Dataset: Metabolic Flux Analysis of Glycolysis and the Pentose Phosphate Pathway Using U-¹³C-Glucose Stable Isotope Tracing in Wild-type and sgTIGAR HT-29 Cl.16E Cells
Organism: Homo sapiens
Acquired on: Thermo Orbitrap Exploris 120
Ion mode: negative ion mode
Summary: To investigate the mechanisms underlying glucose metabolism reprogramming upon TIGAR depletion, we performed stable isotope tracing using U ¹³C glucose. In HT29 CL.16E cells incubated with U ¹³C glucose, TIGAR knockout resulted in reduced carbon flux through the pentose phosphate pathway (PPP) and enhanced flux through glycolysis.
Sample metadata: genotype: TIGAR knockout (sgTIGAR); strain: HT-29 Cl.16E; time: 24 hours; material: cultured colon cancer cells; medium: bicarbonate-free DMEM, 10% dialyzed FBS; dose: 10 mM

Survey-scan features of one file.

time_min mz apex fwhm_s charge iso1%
3.62 167.8344 3.6e6 4 - -
3.62 268.8009 2.0e6 4 - -
3.63 134.8947 1.9e7 5 - -
3.63 118.0422 3.8e6 2 - -
3.63 151.0627 3.0e6 2 - -
3.63 135.8948 2.2e6 1 1 6
3.63 136.8917 6.8e6 4 - -
3.63 82.9541 2.4e6 5 - -
3.64 197.8079 3.0e6 4 - -
3.64 195.8108 2.1e6 4 1 5
3.64 135.8948 2.0e6 2 1 7
3.64 149.0560 2.2e6 2 - -
3.66 182.9301 3.6e6 3 1 14
3.67 209.9490 5.0e6 2 1 15
3.68 141.0170 2.8e6 4 1 5
3.69 92.0345 1.1e7 2 - -
3.70 74.0242 4.7e6 1 - -
3.70 118.0412 5.4e6 1 - -
3.71 215.0330 4.0e6 2 - -
3.71 141.0170 3.9e6 2 - -
3.71 220.0496 2.6e6 2 - -
3.71 379.1455 5.6e7 2 1 1
3.71 92.0345 2.1e7 2 - -
3.71 378.1491 1.4e7 2 - -
3.71 74.0239 8.6e6 1 1 1
3.71 373.1254 6.7e6 2 1 7
3.71 378.1423 4.9e6 2 - -
3.71 167.0657 2.2e6 2 - -
3.72 185.0762 1.0e7 2 - -
3.72 395.1053 9.1e6 1 1 5
3.72 123.0484 4.9e6 2 - -
3.72 105.0378 4.9e6 2 - -
3.72 89.0429 4.2e6 2 - -
3.72 413.1159 2.7e6 1 - -
3.72 118.0510 4.4e6 1 1 5
3.72 89.0244 3.9e6 2 1 4
3.72 156.9908 3.4e6 2 - -
3.73 74.0240 1.2e7 1 - -
3.73 118.0412 9.0e6 2 - -
3.73 156.9908 7.5e6 1 - -
3.73 105.0379 5.0e6 2 - -
3.73 167.0657 2.6e6 3 - -
3.74 74.0239 8.3e6 1 - -
3.75 156.9908 3.7e7 1 1 2
3.75 141.0170 6.4e6 2 - -
3.79 158.9890 6.1e6 3 - -
3.81 132.9464 2.2e6 5 - -
3.82 352.9448 5.4e7 6 1 9
3.82 450.9218 3.5e7 5 1 11
3.82 254.9679 2.1e7 6 1 7
3.82 646.8758 2.0e7 5 1 16
3.82 548.8989 1.8e7 5 1 14
3.82 744.8529 1.1e7 5 1 20
3.82 842.8297 6.0e6 5 1 24
3.82 156.9909 1.0e8 6 1 0
3.82 157.9942 4.5e6 5 1 17
3.82 940.8066 2.8e6 5 1 26
3.82 202.0788 2.0e6 6 1 16
3.85 157.9942 4.1e6 3 - -
3.85 434.9479 2.9e6 10 1 14
3.87 336.9710 3.8e6 11 - -
3.87 238.9939 2.2e6 11 - -
3.88 141.0170 8.7e6 8 - -
3.92 118.0510 2.7e6 4 1 5
4.02 130.0510 3.5e6 1 - -
4.02 139.0433 2.2e6 1 - -
4.06 139.0433 7.9e6 2 - -
4.07 139.0433 9.0e6 1 - -
4.11 77.0155 3.3e6 2 - -
4.11 208.9850 2.6e6 2 - -
4.11 91.0504 3.1e7 1 - -
4.11 139.0433 2.6e7 4 - -
4.11 286.9779 4.6e6 3 1 5
4.12 124.0074 1.1e8 1 1 0
4.12 77.0155 3.9e6 2 - -
4.13 79.9573 3.3e6 4 - -
4.13 135.0299 2.2e6 4 - -
4.13 88.0404 1.2e7 2 1 6
4.13 125.0107 2.8e6 2 - -
4.13 249.0220 2.1e6 2 1 6
4.14 124.0074 1.2e8 2 1 0
4.14 91.0504 7.1e7 2 - -
4.14 79.9573 3.6e6 2 - -
4.14 92.0345 2.0e6 4 - -
4.15 118.0509 1.6e7 2 1 16
4.15 271.0040 1.0e7 4 - -
4.15 118.0510 3.6e7 1 1 7
4.15 74.0248 1.8e7 1 1 4
4.15 447.1499 8.2e6 2 1 4
4.15 141.0169 4.1e6 1 - -
4.15 277.0588 2.1e6 3 - -
4.16 91.0505 5.1e7 1 - -
4.16 441.1935 3.0e7 1 - -
4.16 265.0476 1.6e7 1 1 6
4.16 430.1566 6.4e6 1 - -
4.16 72.0091 3.4e6 1 - -
4.16 322.1353 3.1e6 1 - -
4.16 440.1902 2.7e6 1 - -
4.16 436.1767 2.5e6 1 - -
4.16 280.0835 2.3e6 1 - -
4.17 259.0911 2.9e8 2 1 9
4.17 118.0511 1.0e8 1 1 2
4.17 232.0907 1.3e7 1 - -
4.17 203.0286 1.3e7 1 1 5
4.17 400.1313 4.8e6 1 - -
4.17 275.0651 4.4e6 1 - -
4.17 271.1024 4.2e6 1 1 8
4.17 215.0650 3.4e6 1 - -
4.17 564.1374 2.9e6 1 - -
4.17 482.1344 2.5e6 1 - -
4.18 74.0247 1.5e7 2 - -
4.18 505.1005 9.9e6 1 1 15
4.18 587.1034 9.1e6 1 - -
4.18 669.1065 7.0e6 1 1 23
4.18 423.0973 6.5e6 1 1 16
4.18 341.0941 3.0e6 1 - -
4.18 646.1405 2.8e6 1 - -
4.18 419.0627 2.7e6 1 - -
4.18 501.0658 2.5e6 1 - -
4.18 583.0688 2.5e6 2 - -
4.18 665.0722 2.1e6 2 - -
4.18 118.0510 9.0e7 2 - -
4.18 200.0540 7.0e7 2 1 8
4.18 446.0632 3.3e7 2 1 15
4.18 528.0663 3.0e7 2 1 16
4.18 610.0693 2.9e7 2 1 20
4.18 364.0601 2.3e7 2 1 11
4.18 282.0571 1.3e7 2 1 10
4.18 751.1094 4.7e6 1 - -
4.18 173.0535 3.8e6 2 - -
4.18 833.1125 3.4e6 1 - -
4.19 692.0724 2.5e7 2 1 17
4.19 774.0755 1.8e7 2 1 24
4.19 938.0816 5.5e6 2 1 30
4.19 116.9725 3.7e6 4 - -
4.19 1020.0844 3.2e6 2 - -
4.19 141.0169 3.6e8 1 - -
4.19 856.0783 9.2e6 2 1 32
4.20 70.3376 1.0e7 1 - -
4.20 608.9909 3.2e6 5 - -
4.20 362.9817 3.0e6 5 - -
4.20 799.0467 6.0e6 8 - -
4.20 141.0169 3.8e8 2 1 5
4.20 223.0200 1.4e8 2 - -
4.20 471.0338 7.1e6 10 1 16
4.20 88.5607 3.9e6 2 - -
4.20 444.9846 2.4e6 5 - -
4.21 634.0387 4.4e7 9 - -
4.21 879.0444 4.4e7 9 - -
4.21 552.0357 4.3e7 10 1 26
4.21 70.3376 1.1e7 1 - -
4.21 280.9786 4.3e6 2 - -
4.21 690.9937 2.8e6 4 - -
4.21 715.0383 1.9e8 9 - -
4.21 797.0415 8.1e7 9 1 24
4.21 961.0472 3.2e7 9 - -
4.21 79.4492 9.7e6 4 - -
4.21 881.0496 3.5e6 9 - -
4.21 961.5487 3.5e6 7 - -
4.21 526.9877 2.7e6 5 - -
4.21 718.0465 2.2e6 7 - -
4.21 932.0263 2.1e6 7 - -
4.21 97.6723 2.0e6 6 - -
4.21 70.4491 2.0e6 9 - -
4.22 1043.0501 7.6e6 10 - -
4.22 143.0212 3.7e6 13 - -
4.22 920.0459 3.7e6 6 - -
4.22 1003.0514 2.4e6 4 - -
4.22 202.0788 1.4e7 10 - -
4.22 201.0710 3.9e6 10 - -
4.23 223.0200 1.3e8 1 - -
4.23 203.0866 8.0e6 11 - -
4.23 1002.0487 6.0e6 8 2 77
4.23 118.0510 1.6e7 2 - -
4.24 70.3376 1.1e7 1 - -
4.24 305.0231 3.2e8 11 1 9
4.24 387.0261 3.0e8 11 1 11
4.24 633.0352 2.2e8 10 - -
4.24 223.0200 1.4e8 2 1 8
4.24 716.0418 4.0e7 9 1 27
4.24 880.0478 1.2e7 9 - -
4.24 962.0506 8.4e6 9 - -
4.25 141.0169 3.9e8 2 1 4
4.25 635.0402 1.1e7 9 - -
4.25 203.0821 2.4e6 7 - -
4.26 551.0323 2.7e8 10 - -
4.26 469.0291 2.3e8 11 1 14
4.26 389.0304 6.9e6 10 - -
4.26 1044.0539 2.0e6 5 - -
4.26 963.0526 2.8e6 9 - -
4.26 973.0279 2.1e6 7 2 67
4.27 1014.0292 2.6e6 3 - -
4.27 305.0354 2.1e6 3 - -
4.28 223.0200 1.4e8 2 - -
4.28 142.0203 1.8e7 11 - -
4.30 141.0169 3.6e8 6 - -
4.30 682.0340 2.2e6 3 - -
4.30 518.0275 2.0e6 2 - -
4.31 600.0311 2.6e6 2 - -
4.31 764.0371 2.4e6 1 - -
